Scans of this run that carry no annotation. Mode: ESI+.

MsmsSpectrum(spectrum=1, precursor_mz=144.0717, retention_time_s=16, msms={128.0886: 999, 86.9740: 894, 97.0571: 754, 110.0039: 684, 98.9899: 579})

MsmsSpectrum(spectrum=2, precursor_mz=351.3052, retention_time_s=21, msms={160.1313: 999, 218.1774: 968, 272.0733: 406, 260.0491: 381, 163.9645: 363, 134.9988: 345, 336.1313: 333, 142.1228: 321, 314.0110: 309, 133.0957: 303, 306.0490: 303, 320.6543: 303, 97.9903: 297, 132.1024: 297, 303.1119: 291, 127.0969: 285, 163.0383: 285, 298.0196: 285, 203.0605: 278, 280.0205: 278, 219.0187: 260, 254.0763: 260, 118.0865: 254, 161.1380: 254, 243.0116: 254, 75.8840: 248, 206.0404: 248, 279.1281: 248, 331.0681: 248, 167.0958: 242, 150.9766: 236, 155.0035: 236, 225.0112: 236, 170.9793: 230, 214.0697: 230, 263.0105: 230})

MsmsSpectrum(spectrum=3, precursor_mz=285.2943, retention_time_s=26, msms={112.0311: 999, 107.0473: 876, 204.1111: 753, 105.0696: 738, 212.8312: 738, 267.1994: 722, 221.2627: 691, 265.1475: 691, 121.1028: 676, 146.9714: 676, 162.0463: 676, 223.1048: 676, 267.1214: 676, 103.0760: 630, 247.0581: 630, 184.1971: 615, 202.8536: 615, 283.1321: 615, 136.9085: 599, 216.0338: 599, 101.8633: 584, 194.9898: 569, 228.0543: 569, 267.0823: 538, 222.9859: 522, 283.1656: 461, 246.1861: 353, 269.0732: 353, 233.9187: 92})

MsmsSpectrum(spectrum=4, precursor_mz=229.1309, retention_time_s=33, msms={183.1128: 999, 116.9883: 424, 203.0236: 408, 145.9262: 376, 187.9923: 376, 137.0995: 360, 157.9884: 352, 186.9596: 320, 128.9432: 304, 167.0675: 288, 181.0319: 288, 211.1072: 256, 147.1572: 248, 115.8418: 240, 136.9224: 224, 168.0361: 224, 209.1140: 224, 188.1233: 176})

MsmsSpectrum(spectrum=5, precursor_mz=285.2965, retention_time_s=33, msms={253.1477: 999, 180.0586: 967, 133.0911: 904, 275.1163: 856, 199.0536: 840, 283.1522: 825, 229.0802: 793, 264.0630: 729, 157.1191: 714, 182.1287: 698, 223.0840: 698, 199.1716: 682, 227.0906: 682, 283.1957: 619, 227.0217: 555, 237.0305: 555, 226.0572: 539, 142.0838: 523, 205.0903: 491, 149.1555: 476, 162.0868: 476, 265.2512: 460, 283.2661: 460, 100.9955: 190})

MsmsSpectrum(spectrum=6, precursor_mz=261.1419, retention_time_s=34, msms={182.0374: 999, 221.0407: 829, 118.0649: 779, 194.9533: 779, 105.0675: 762, 117.0831: 745, 208.0219: 745, 203.1371: 677, 132.1080: 609, 245.0695: 609, 245.0945: 609, 244.1389: 575, 235.0279: 558, 214.0697: 542, 199.0677: 271, 243.1356: 220})

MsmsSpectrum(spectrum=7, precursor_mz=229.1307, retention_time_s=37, msms={183.1138: 999, 118.0947: 837, 183.0375: 779, 209.1168: 764, 182.0615: 749, 167.0726: 720, 141.0325: 705, 184.1133: 705, 186.9597: 675, 210.9135: 675, 186.0762: 646, 165.0544: 617, 212.1668: 587, 161.9626: 558, 227.0786: 543, 212.1105: 500, 140.9262: 470, 199.0059: 323, 210.8875: 162, 144.9541: 103})

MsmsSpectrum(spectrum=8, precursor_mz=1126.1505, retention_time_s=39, msms={205.0950: 999, 188.0696: 720, 922.0238: 521, 453.9795: 411, 677.9828: 345, 188.0959: 323, 203.0519: 323, 176.9901: 309, 146.0608: 294, 983.5842: 279, 601.8505: 272, 543.9437: 257, 298.8618: 242, 900.9296: 242, 807.9892: 220, 843.3200: 213, 922.9785: 213, 943.6916: 213, 943.9911: 169, 708.6821: 162, 179.0559: 140, 404.2515: 110, 206.1775: 103, 923.9884: 103, 882.0645: 66, 188.1423: 59, 942.2188: 37})

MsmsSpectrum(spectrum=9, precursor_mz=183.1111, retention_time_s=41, msms={141.9555: 999, 124.0483: 848, 139.9591: 592, 138.9650: 581, 153.0497: 523, 154.0830: 523, 122.0572: 511, 136.0736: 511, 181.0840: 476, 141.9200: 453, 95.0129: 430, 76.9276: 337, 180.7935: 337, 136.9642: 267, 116.9645: 139, 180.9112: 70})

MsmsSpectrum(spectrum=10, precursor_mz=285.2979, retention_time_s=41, msms={271.0120: 999, 125.0989: 879, 180.9540: 810, 135.1143: 741, 223.1193: 724, 110.0743: 637, 242.9244: 637, 226.9734: 586, 260.9963: 586, 183.1073: 568, 263.1645: 551, 283.1753: 500, 244.8263: 396, 227.0844: 155})

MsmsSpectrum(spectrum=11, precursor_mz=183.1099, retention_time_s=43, msms={141.9608: 999, 143.9583: 700, 155.0703: 669, 123.0464: 556, 179.0851: 556, 141.0136: 546, 131.0533: 535, 164.1582: 474, 97.9705: 443, 131.9570: 443, 139.0918: 443, 181.0720: 432, 181.1871: 432, 109.0683: 422, 112.9576: 412, 155.0356: 391, 165.1336: 319})

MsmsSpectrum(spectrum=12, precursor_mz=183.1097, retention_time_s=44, msms={140.9593: 999, 113.9731: 927, 125.0590: 908, 141.9581: 890, 105.9383: 836, 143.9711: 836, 181.0801: 836, 124.0795: 726, 164.0690: 672, 97.9686: 618, 136.0763: 600, 139.9617: 581, 144.0595: 273})

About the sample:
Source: Homo sapiens
MS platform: maXis
Preparation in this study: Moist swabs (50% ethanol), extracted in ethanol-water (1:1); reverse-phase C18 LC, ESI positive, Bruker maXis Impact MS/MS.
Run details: material: skin swab; method: electrospray ionization (positive), C18 reverse phase, maXis Impact; clinical group: healthy; extract: ethanol-water (1:1)
Dataset: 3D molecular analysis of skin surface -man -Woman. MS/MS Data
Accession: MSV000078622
